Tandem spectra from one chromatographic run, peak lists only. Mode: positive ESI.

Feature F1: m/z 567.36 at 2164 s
337.2243:100.0, 309.2369:66.3, 319.3531:37.3, 213.1445:22.9, 185.1157:19.9, 263.2822:18.6, 171.0380:14.0, 173.1442:11.8, 175.1646:10.5, 305.1907:10.0, 161.1647:10.0, 241.1422:9.9, 199.1206:9.6, 243.0833:9.0, 391.4549:8.9, 306.1926:8.9, 307.2256:8.4, 187.1175:8.3, 287.0825:8.2, 335.3260:7.9, 289.3015:7.8, 317.0375:7.1

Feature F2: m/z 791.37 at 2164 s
591.3170:100.0, 728.3828:20.7, 333.1818:17.9, 729.3872:8.9, 592.4868:7.2, 727.2849:3.6, 305.2636:3.0, 241.2206:2.5, 453.2970:2.1

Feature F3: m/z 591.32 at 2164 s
333.2673:100.0, 305.2932:12.3, 241.2431:11.0, 172.9005:7.0, 199.1052:5.7, 161.1266:5.2, 315.2088:4.6, 306.3057:4.5, 185.0399:4.3, 215.2013:4.3, 211.2536:3.6, 187.0888:3.6, 213.1741:3.2, 175.0321:3.1, 259.2327:3.1, 243.2125:3.0, 170.9595:2.9, 331.1261:2.5, 231.2415:2.2, 307.3635:2.0

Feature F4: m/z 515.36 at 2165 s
285.2630:100.0, 211.0386:15.0, 213.1618:11.2, 159.0629:10.6, 157.0470:10.4, 171.0173:10.4, 169.0343:10.1, 185.1055:6.5, 145.0369:4.9, 193.0251:4.6, 187.0614:4.2, 227.0298:4.2, 199.0864:4.1, 143.0751:3.9, 161.1136:3.8, 181.0539:3.8, 141.0734:3.7, 173.0133:3.4, 269.1877:3.4, 229.1554:3.3, 194.9564:3.3, 175.0702:3.2

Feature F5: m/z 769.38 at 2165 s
568.4098:100.0, 569.4033:45.3, 567.3996:28.1

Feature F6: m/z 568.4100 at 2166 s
309.2721:100.0, 338.2571:91.1, 337.3528:67.7, 319.2819:41.9, 310.2338:40.3, 320.3149:30.0, 171.0529:29.8, 173.1096:25.5, 263.1652:25.0, 185.1119:24.9, 175.0997:20.0, 189.1155:19.0, 159.1626:16.2, 187.1353:15.4, 213.1437:15.4, 318.3329:15.0, 251.1942:14.9, 245.2489:14.6, 217.2193:14.2, 161.0936:14.0, 214.0825:13.8, 339.2625:12.8

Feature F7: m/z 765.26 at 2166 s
565.2885:100.0, 703.4046:79.9, 563.3644:13.3, 566.3612:5.8, 305.1906:3.9

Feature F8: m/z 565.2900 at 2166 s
305.2182:100.0, 335.1931:75.1, 307.1759:39.8, 317.1613:32.8, 306.2208:22.7, 158.9638:18.9, 299.3111:17.1, 243.2100:16.8, 213.1847:14.3, 187.0501:12.9, 189.2002:12.6, 171.0790:11.7, 161.1743:10.1, 261.1839:10.1, 203.0978:9.1, 199.0099:9.1, 183.0180:8.8, 215.0535:8.7, 173.0652:8.0, 185.1446:7.9, 227.0623:7.7, 332.9407:7.6

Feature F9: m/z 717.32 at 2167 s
517.3585:100.0, 516.3319:62.4, 515.3711:40.3, 200.9262:10.9, 285.2162:3.2

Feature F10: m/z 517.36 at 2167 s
285.1667:100.0, 286.2831:37.1, 211.1362:13.9, 215.1110:11.1, 187.0673:10.1, 173.1086:9.6, 171.0909:8.4, 157.1068:8.3, 289.2414:6.8, 287.1694:6.8, 159.0354:6.0, 172.0456:5.9, 313.2486:5.6, 169.0021:5.6, 144.9288:5.4, 212.1862:5.3, 229.0540:4.6, 182.9932:3.9, 185.2016:3.7, 233.1767:3.7, 213.1352:3.6, 214.1176:3.4

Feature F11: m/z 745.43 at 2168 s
543.3853:100.0, 544.3870:96.3, 545.3703:30.0, 285.2080:5.4, 200.9397:4.7, 313.3287:3.3, 714.4106:3.0, 286.2050:2.4

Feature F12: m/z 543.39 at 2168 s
285.1544:100.0, 313.2263:66.7, 314.3315:15.0, 286.2235:12.3, 213.1978:7.1, 171.0643:7.0, 239.0272:6.1, 156.9622:5.8, 160.9509:5.2, 187.1196:5.0, 185.0047:4.8, 227.1482:4.6, 199.0828:4.3, 283.2268:3.8, 173.1298:3.6, 241.1483:3.5, 287.1558:3.3, 158.9964:2.9, 251.2167:2.9, 195.0453:2.8, 231.1522:2.8, 229.0400:2.3

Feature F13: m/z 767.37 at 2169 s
567.3912:100.0, 566.3585:17.2, 704.4068:12.6, 565.4224:5.6, 705.4634:2.9, 703.5010:2.9, 568.4484:2.2

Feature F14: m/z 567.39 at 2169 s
309.1837:100.0, 337.2579:83.3, 263.1165:27.3, 319.3110:26.4, 305.1002:26.3, 170.9342:20.3, 213.0862:19.8, 186.9983:15.1, 306.2203:14.7, 173.1302:14.4, 318.2971:13.0, 189.1063:11.8, 335.4084:11.7, 185.0088:11.2, 161.1494:11.0, 175.0973:9.8, 227.0826:9.8, 251.1330:9.4, 177.0996:9.3, 241.1867:9.2, 199.0758:9.1, 243.2128:9.1

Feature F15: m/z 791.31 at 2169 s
591.3504:100.0, 728.3649:18.8, 333.2759:16.1, 729.4277:7.8, 727.3295:3.8, 589.3977:3.8, 241.1483:2.2, 305.2705:2.1

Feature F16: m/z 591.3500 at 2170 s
333.1891:100.0, 241.2386:17.4, 305.1721:11.4, 161.0789:6.6, 306.2440:6.5, 315.3110:5.4, 243.1214:5.0, 199.0738:4.8, 171.0386:4.5, 185.0552:3.9, 175.1449:3.8, 307.1462:3.7, 173.0916:3.4, 186.9406:3.2, 259.2814:3.1, 183.0243:2.4, 209.2057:2.1

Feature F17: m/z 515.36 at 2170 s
285.2539:100.0, 211.1164:11.4, 185.1044:11.2, 171.1697:10.9, 213.1968:10.3, 169.0572:8.3, 159.0201:7.8, 156.8736:7.2, 199.0871:6.6, 145.0800:6.2, 187.2234:5.9, 161.1745:5.5, 172.9949:5.5, 195.1616:5.3, 227.2058:4.6, 143.0963:4.3, 269.0753:4.0, 287.1144:3.8, 251.2894:3.4, 142.0634:3.3, 229.1268:3.1, 181.1285:3.0

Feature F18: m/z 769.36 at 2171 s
568.4560:100.0, 567.5433:51.4, 569.4882:34.6, 566.5751:4.5, 706.4885:2.3

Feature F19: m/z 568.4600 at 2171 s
309.2457:100.0, 337.2801:81.2, 338.2180:68.6, 319.3175:58.5, 310.2344:57.4, 320.2979:35.9, 173.0735:31.8, 263.3313:28.6, 171.1396:27.4, 213.0959:25.8, 166.8959:19.9, 168.9641:19.3, 161.1415:18.3, 311.3141:18.2, 339.3368:17.1, 185.1442:16.9, 241.1755:16.7, 264.2726:14.7, 494.6023:13.9, 203.1088:13.8, 199.0040:13.7, 189.0700:13.1

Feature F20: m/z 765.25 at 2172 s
565.3637:100.0, 703.3530:55.8, 563.3172:13.6, 566.3826:11.9, 564.4690:9.1, 305.1418:3.4

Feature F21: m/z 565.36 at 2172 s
305.1435:100.0, 335.1830:64.8, 307.2546:49.5, 317.2492:34.9, 306.1653:22.7, 185.0910:21.2, 173.0835:20.5, 159.0832:17.3, 161.1924:16.3, 213.1593:14.0, 171.1475:13.0, 187.1252:11.6, 199.1606:10.6, 175.2185:10.0, 299.2799:9.7, 261.2239:9.6, 211.1715:8.7, 333.2487:8.7, 287.2777:7.9, 156.9892:7.2, 241.1795:7.2, 223.1665:7.0

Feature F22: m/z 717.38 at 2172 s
517.3672:100.0, 516.3965:72.0, 515.4569:28.3, 201.0266:9.9, 518.3775:4.2, 285.2302:2.4, 405.2822:2.2

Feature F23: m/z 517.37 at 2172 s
285.1973:100.0, 286.1958:45.0, 211.0836:21.8, 215.2546:12.7, 173.0985:11.5, 287.3607:11.3, 172.1284:9.3, 313.2279:8.2, 159.0809:8.2, 187.0778:8.0, 145.0001:7.7, 186.0007:7.6, 212.1453:6.4, 148.9996:6.4, 142.9803:5.9, 157.0189:5.8, 158.1333:5.2, 219.2293:5.0, 214.1497:4.9, 183.0939:4.9, 169.0328:4.9, 161.1723:4.8

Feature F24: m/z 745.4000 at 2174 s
543.4129:100.0, 544.3438:52.2, 545.3647:15.2, 285.2180:4.7, 201.0757:3.1, 313.2983:2.1

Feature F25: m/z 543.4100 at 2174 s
285.2027:100.0, 313.2220:67.9, 286.1899:18.9, 314.1985:10.9, 185.0715:7.1, 161.0297:5.9, 171.1061:5.7, 187.0565:5.5, 239.1373:5.1, 213.1627:4.8, 241.1831:4.5, 287.3021:4.2, 173.1320:4.1, 157.0811:3.9, 159.0328:3.9, 283.1003:3.6, 227.1774:2.9, 199.1008:2.7, 311.2778:2.7, 211.1609:2.6, 182.9846:2.4, 181.1263:2.2

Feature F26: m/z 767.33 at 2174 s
567.3796:100.0, 566.3519:28.2, 704.3719:11.0, 565.3068:9.7, 705.4186:3.3, 309.2573:2.0

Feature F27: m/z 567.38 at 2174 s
337.1835:100.0, 309.2555:66.1, 319.3275:31.8, 335.3082:26.1, 263.2209:24.9, 185.1114:22.6, 173.0703:19.5, 175.0628:18.2, 305.1487:17.0, 161.1217:15.6, 306.3126:14.6, 307.2806:14.5, 171.0762:13.8, 317.2531:13.3, 308.2377:13.1, 230.9596:12.9, 213.0527:12.8, 215.0645:12.5, 187.0801:12.3, 318.3644:12.0, 225.0562:10.9, 199.0657:10.9

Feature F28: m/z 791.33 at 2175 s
591.3189:100.0, 728.3669:19.0, 333.2972:15.4, 729.3261:7.2, 241.2064:3.1, 592.4193:3.1, 727.2578:2.9

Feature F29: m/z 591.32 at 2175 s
333.2750:100.0, 305.2881:13.7, 241.2382:10.1, 171.0903:6.2, 306.2210:4.6, 199.0076:4.4, 243.1597:3.6, 213.0891:3.5, 307.2939:3.4, 185.1043:3.4, 269.2906:3.1, 169.0127:2.6, 259.2700:2.6, 187.1752:2.1, 173.0772:2.0, 315.1882:2.0

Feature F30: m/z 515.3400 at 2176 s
285.2532:100.0, 211.0068:13.1, 213.1154:12.2, 171.1303:10.3, 185.0580:9.6, 187.0882:6.1, 156.9801:5.4, 173.1282:5.2, 169.1465:4.9, 227.1214:4.8, 229.1577:4.7, 269.1581:4.6, 144.9373:4.3, 209.1954:4.2, 225.1937:4.1, 143.0542:4.0, 231.0677:3.8, 287.3232:3.7, 141.0956:3.6, 147.0716:3.5, 159.0063:3.4, 339.2988:3.3

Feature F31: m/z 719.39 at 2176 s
519.4026:100.0, 518.4042:61.5, 517.4045:21.1, 516.3865:10.3, 200.9893:10.3, 515.3340:2.2, 520.4055:2.0

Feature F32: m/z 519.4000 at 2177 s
285.1518:100.0, 217.1795:35.2, 286.2285:35.2, 211.1492:29.5, 291.2174:13.6, 229.2292:13.4, 161.1844:13.3, 189.0873:11.7, 287.2302:11.3, 313.2662:11.1, 235.1560:8.9, 214.9708:8.5, 175.1691:8.5, 445.3388:8.1, 289.2003:7.7, 212.1030:7.3, 147.1756:7.0, 314.3368:6.4, 159.0284:6.0, 144.8714:5.8, 290.2705:5.8, 163.1292:5.4

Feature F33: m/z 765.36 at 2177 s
565.3750:100.0, 703.3486:32.4, 566.4543:20.5, 564.4332:8.5, 563.3605:8.2, 305.1458:2.7

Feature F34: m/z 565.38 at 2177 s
305.1528:100.0, 335.2780:91.9, 307.1998:73.0, 317.2728:35.8, 306.2629:30.5, 213.1912:27.8, 171.0579:26.4, 173.0430:23.1, 187.0098:20.7, 159.1381:17.1, 261.0337:16.1, 299.2338:16.0, 161.0904:14.3, 336.2786:14.2, 209.1184:14.1, 183.0690:13.0, 227.2329:12.0, 241.0822:10.9, 211.1578:10.3, 185.0688:10.1, 199.1357:10.0, 203.1284:9.9

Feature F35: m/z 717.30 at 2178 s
516.3206:100.0, 517.3748:92.8, 515.3252:37.7, 200.9566:10.5, 285.3240:3.4, 405.2120:2.4

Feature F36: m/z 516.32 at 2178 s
285.1875:100.0, 286.2246:34.5, 211.0386:18.6, 213.1621:12.9, 185.0282:10.3, 157.0712:9.6, 159.0795:9.4, 171.0863:8.1, 145.0153:6.8, 269.0815:6.3, 227.1011:5.9, 161.0636:5.9, 198.8460:5.8, 212.0899:5.7, 173.1080:5.6, 287.2445:5.5, 147.0617:4.8, 187.0887:4.6, 169.0558:4.5, 339.2593:4.5, 215.1576:4.4, 142.9913:4.0

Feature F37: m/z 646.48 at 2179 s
628.3948:100.0, 476.2930:88.3, 388.2294:71.6, 494.3349:60.2, 629.4628:40.9, 370.2010:35.9, 477.3898:22.3, 495.4009:15.3, 389.2719:12.2, 371.2335:6.5, 236.2048:3.4, 373.2364:3.4, 200.1229:3.0, 352.1427:2.9

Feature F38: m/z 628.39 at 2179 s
476.3210:100.0, 370.1891:93.8, 494.3132:78.3, 352.2346:31.8, 477.3868:25.5, 495.3640:18.4, 371.2518:14.0, 236.1949:7.1, 353.2261:4.4, 492.2693:4.2, 249.0379:4.1, 200.0788:4.0, 373.2108:3.0

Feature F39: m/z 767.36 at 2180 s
567.3549:100.0, 566.4098:41.2, 565.4820:13.0, 704.3666:10.6, 705.4678:3.3, 703.4736:2.1

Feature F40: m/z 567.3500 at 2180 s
337.2051:100.0, 309.2523:82.0, 335.2197:37.2, 319.3489:36.8, 336.1821:36.8, 187.1194:22.7, 317.1710:22.0, 173.0254:21.4, 318.2211:20.7, 213.0548:18.7, 171.0661:18.1, 241.1404:17.6, 189.1913:17.0, 175.1493:16.6, 201.0190:16.2, 185.1109:15.9, 245.1801:15.2, 263.1940:15.2, 307.2390:15.1, 305.1421:15.0, 306.2731:11.7, 308.1810:11.5

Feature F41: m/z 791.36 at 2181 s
591.3363:100.0, 728.3870:17.3, 333.2387:14.4, 729.4886:7.8, 727.4202:3.8, 592.4495:3.5, 305.2312:2.4, 241.2219:2.2

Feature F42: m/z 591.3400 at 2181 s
333.1757:100.0, 305.1445:14.9, 241.1750:14.7, 171.0679:6.7, 306.1365:6.4, 184.9849:4.7, 160.9609:4.4, 173.1456:4.2, 199.0934:4.1, 211.0779:3.8, 213.1467:3.7, 243.1085:3.5, 259.1358:3.0, 223.0830:2.8, 253.1872:2.8, 315.2940:2.5, 239.1784:2.5, 215.0924:2.4

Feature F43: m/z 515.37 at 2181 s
285.2629:100.0, 211.0393:15.5, 171.0678:11.7, 213.1096:9.2, 157.0587:8.2, 269.3024:7.1, 187.1321:7.0, 181.0847:6.9, 145.1044:6.1, 147.0379:5.2, 173.0707:5.2, 169.1723:5.1, 209.2205:4.9, 185.1713:4.8, 159.1563:4.5, 287.2308:4.4, 231.1609:4.1, 286.1873:3.8, 199.0966:3.8, 227.0783:3.4, 203.0533:3.3, 195.1545:3.1

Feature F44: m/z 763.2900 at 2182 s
563.3011:100.0, 743.4435:14.1, 305.2115:13.5, 564.4102:10.6, 744.5211:5.4, 701.4572:4.9

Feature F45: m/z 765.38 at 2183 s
565.3945:100.0, 566.4274:29.0, 703.4305:23.9, 563.3841:13.3, 564.5602:13.0, 305.2717:3.7, 335.2395:2.1, 307.3094:2.1

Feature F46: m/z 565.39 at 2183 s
305.1293:100.0, 335.1505:94.7, 317.2820:69.2, 307.1984:41.5, 306.1573:37.8, 213.1815:30.4, 185.1628:19.9, 161.1639:19.3, 173.1626:17.4, 187.0820:16.7, 158.9491:14.9, 199.2249:14.8, 171.0722:14.7, 165.0610:12.7, 243.0034:12.3, 287.1285:11.9, 261.2367:11.1, 275.1076:10.6, 231.1491:9.9, 227.1361:8.8, 177.0789:8.6, 156.9360:8.3

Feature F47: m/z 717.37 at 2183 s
516.3713:100.0, 517.3492:72.5, 515.4050:32.3, 200.9661:10.1, 518.3812:4.3, 285.2710:2.6

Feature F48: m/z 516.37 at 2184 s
285.1942:100.0, 286.2527:46.0, 211.1882:14.7, 171.1751:11.1, 159.1567:9.7, 215.1503:9.6, 145.0636:9.5, 185.0504:8.1, 213.1521:7.5, 287.2719:7.2, 187.0377:6.8, 143.1461:6.4, 210.2664:6.3, 173.1581:5.7, 231.1808:5.6, 212.1846:5.6, 169.0718:5.5, 157.1544:5.2, 161.1728:4.9, 174.0701:4.7, 183.0784:4.6, 172.2017:4.5

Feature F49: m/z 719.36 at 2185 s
519.4062:100.0, 518.4043:94.9, 517.3922:54.7, 516.3974:21.4, 201.0464:12.3, 515.4834:6.0, 285.2609:2.4, 202.9761:2.2, 202.1445:2.1

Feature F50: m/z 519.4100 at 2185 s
285.2597:100.0, 286.3154:81.3, 211.1040:59.1, 212.1293:24.4, 217.2002:23.9, 235.1986:22.6, 173.0646:14.0, 291.2558:13.0, 189.1586:12.8, 290.2758:12.1, 313.2278:11.5, 182.9162:11.4, 175.1044:11.3, 159.1262:11.1, 187.1980:10.7, 234.0603:10.3, 216.1321:10.1, 289.2664:9.8, 161.0162:9.7, 215.0568:9.6, 444.4844:8.1, 255.1796:7.6

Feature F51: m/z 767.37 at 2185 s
567.3968:100.0, 566.3954:62.2, 565.3281:17.6, 704.3708:10.3, 705.4738:2.7

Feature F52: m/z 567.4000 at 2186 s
337.2498:100.0, 309.2029:52.9, 263.2444:31.0, 336.2640:30.3, 319.2663:26.4, 317.3745:26.3, 173.1069:25.5, 335.2138:23.1, 307.2031:22.3, 212.9508:20.8, 185.1675:19.5, 308.1241:18.8, 170.9818:16.9, 305.0474:16.3, 187.0897:16.3, 174.9140:13.7, 227.2542:12.2, 189.1868:11.6, 199.0875:11.5, 301.3488:10.9, 197.1711:9.8, 241.2071:9.1

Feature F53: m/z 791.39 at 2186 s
591.3817:100.0, 728.3956:20.7, 333.1963:18.5, 729.4498:8.9, 590.4847:8.9, 592.4473:5.5, 727.3868:2.8, 589.3961:2.4, 305.2561:2.3, 241.2551:2.3

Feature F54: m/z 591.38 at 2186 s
333.1863:100.0, 241.1740:19.9, 305.2550:14.0, 171.1030:7.2, 306.1396:6.4, 161.0528:6.1, 199.0861:6.1, 185.1809:5.7, 173.0666:5.0, 213.1494:3.9, 201.1834:3.7, 255.1809:3.6, 187.1344:3.1, 315.3607:2.7, 427.2424:2.5, 227.2326:2.0, 307.2123:2.0

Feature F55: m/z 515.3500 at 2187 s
285.1751:100.0, 171.0884:17.0, 211.0376:11.8, 213.1980:11.5, 156.9717:7.6, 187.0020:7.5, 173.0143:7.3, 159.0830:6.0, 227.2042:6.0, 181.0405:5.8, 142.9846:5.7, 145.0455:5.4, 195.1093:5.2, 251.2728:5.1, 269.1782:4.8, 183.0842:4.3, 339.3124:4.2, 149.0075:4.1, 198.9478:3.9, 209.0417:3.9, 185.1298:3.6, 169.0106:3.5

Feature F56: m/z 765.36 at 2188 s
565.3977:100.0, 566.4741:18.9, 564.5511:18.1, 703.3640:15.4, 563.3691:12.9, 305.2280:2.7

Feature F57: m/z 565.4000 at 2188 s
305.1398:100.0, 335.2427:88.8, 307.2705:51.4, 306.2524:49.3, 317.2998:46.6, 213.1277:30.5, 172.9946:28.7, 171.0459:22.8, 261.2070:19.5, 187.0518:18.0, 185.1211:17.0, 161.1105:15.2, 159.1040:15.0, 199.1644:13.7, 157.0702:13.1, 227.1542:11.1, 175.0207:11.0, 225.2326:9.9, 169.0514:8.9, 241.1515:8.7, 183.1140:8.7, 333.3205:8.4

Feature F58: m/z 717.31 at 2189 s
516.3867:100.0, 515.3674:95.9, 517.3769:61.0, 200.9506:14.1, 285.3065:4.0, 405.2390:3.1

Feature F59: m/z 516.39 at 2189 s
285.1874:100.0, 286.2018:32.2, 213.0495:15.0, 211.1071:12.9, 287.1876:12.1, 187.0820:10.5, 173.0208:10.0, 157.1263:9.4, 185.1444:9.1, 171.0275:8.8, 159.0609:8.6, 289.1750:6.9, 227.1037:5.5, 181.0799:4.9, 211.9890:4.7, 209.1369:4.7, 154.9687:4.5, 144.9294:4.4, 214.1491:3.8, 200.0382:3.8, 168.9957:3.6, 167.1207:3.4

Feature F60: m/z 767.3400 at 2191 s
567.3854:100.0, 566.3820:77.7, 565.3336:25.6, 704.4338:7.3, 705.4542:3.2

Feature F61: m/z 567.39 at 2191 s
337.2490:100.0, 309.2663:75.7, 335.2379:65.9, 336.3702:59.9, 319.2184:34.4, 306.2120:33.0, 213.0931:32.7, 187.0278:30.3, 308.2535:30.0, 157.0305:29.6, 159.0540:28.1, 318.3109:27.5, 173.0858:24.8, 199.2469:24.1, 305.1798:22.8, 245.1185:21.8, 263.1926:19.5, 171.0231:18.2, 287.2588:18.1, 169.0437:17.6, 244.2022:17.0, 317.3348:17.0

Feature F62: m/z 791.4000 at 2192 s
591.2754:100.0, 728.3616:17.9, 333.1674:14.9, 729.3964:7.3, 727.4194:5.5, 592.3604:3.3, 305.2735:2.9, 241.2076:2.8, 589.5427:2.4, 726.3642:2.1

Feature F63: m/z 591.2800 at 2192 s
333.2199:100.0, 241.1660:11.2, 305.2892:10.6, 199.0824:4.8, 171.0482:4.4, 306.2630:4.0, 173.1244:3.8, 185.0665:3.4, 213.0791:3.2, 331.2131:3.2, 223.0935:3.0, 243.1257:2.9, 307.2922:2.8, 161.1182:2.7

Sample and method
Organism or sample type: Ostreococcus marinus
MS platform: LTQ XL
Preparation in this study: Total lipid extracts of phytoplankton cultures analysed by LC-MS on an LTQ XL in positive ion mode.
Extract: total lipid extract
Method: LTQ XL, positive mode
Data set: Eukaryotic marine phytoplankton cultures total lipid extracts positive mode
